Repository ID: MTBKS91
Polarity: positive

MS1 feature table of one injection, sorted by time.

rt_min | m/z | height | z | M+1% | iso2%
4.27 | 367.343 | 3.2e4 | - | - | -
4.29 | 214.067 | 9.8e4 | 2 | 18 | -
4.29 | 438.265 | 5.9e4 | 2 | 52 | -
4.29 | 594.344 | 5.2e4 | 2 | 69 | -
4.29 | 214.180 | 3.5e4 | - | - | -
4.29 | 408.212 | 3.5e4 | - | - | -
4.29 | 442.092 | 2.9e4 | - | - | -
4.31 | 232.191 | 2.7e5 | 1 | 7 | -
4.31 | 540.229 | 1.3e5 | 1 | 24 | -
4.31 | 413.139 | 9.4e4 | 1 | 18 | -
4.31 | 471.144 | 9.0e4 | 1 | 19 | -
4.31 | 767.234 | 6.7e4 | 1 | 31 | -
4.31 | 389.180 | 6.3e4 | 1 | 19 | -
4.31 | 611.161 | 5.8e4 | 1 | 36 | -
4.31 | 545.184 | 5.4e4 | - | - | -
4.31 | 801.312 | 5.1e4 | 1 | 37 | -
4.31 | 601.174 | 4.8e4 | - | - | -
4.31 | 623.346 | 3.9e4 | 2 | 90 | -
4.31 | 437.157 | 3.7e4 | - | - | -
4.31 | 859.318 | 3.2e4 | - | - | -
4.31 | 500.098 | 3.2e4 | - | - | -
4.31 | 873.306 | 3.1e4 | - | - | -
4.31 | 349.071 | 3.0e4 | - | - | -
4.32 | 243.070 | 2.4e5 | - | - | -
4.32 | 596.218 | 6.8e4 | 1 | 23 | -
4.32 | 179.070 | 4.3e4 | - | - | -
4.32 | 668.240 | 4.2e4 | - | - | -
4.32 | 466.160 | 3.5e4 | 2 | 39 | -
4.32 | 617.148 | 3.5e4 | - | - | -
4.32 | 243.572 | 3.4e4 | - | - | -
4.32 | 105.070 | 2.7e4 | - | - | -
4.32 | 546.276 | 2.6e4 | - | - | -
4.32 | 815.300 | 2.6e4 | - | - | -
4.34 | 368.259 | 7.0e4 | 2 | 31 | -
4.34 | 464.198 | 4.6e4 | - | - | -
4.34 | 272.186 | 4.2e4 | - | - | -
4.34 | 420.118 | 3.7e4 | 2 | 46 | -
4.34 | 578.226 | 2.9e4 | - | - | -
4.34 | 167.107 | 2.6e4 | - | - | -
4.36 | 195.065 | 1.5e5 | - | - | -
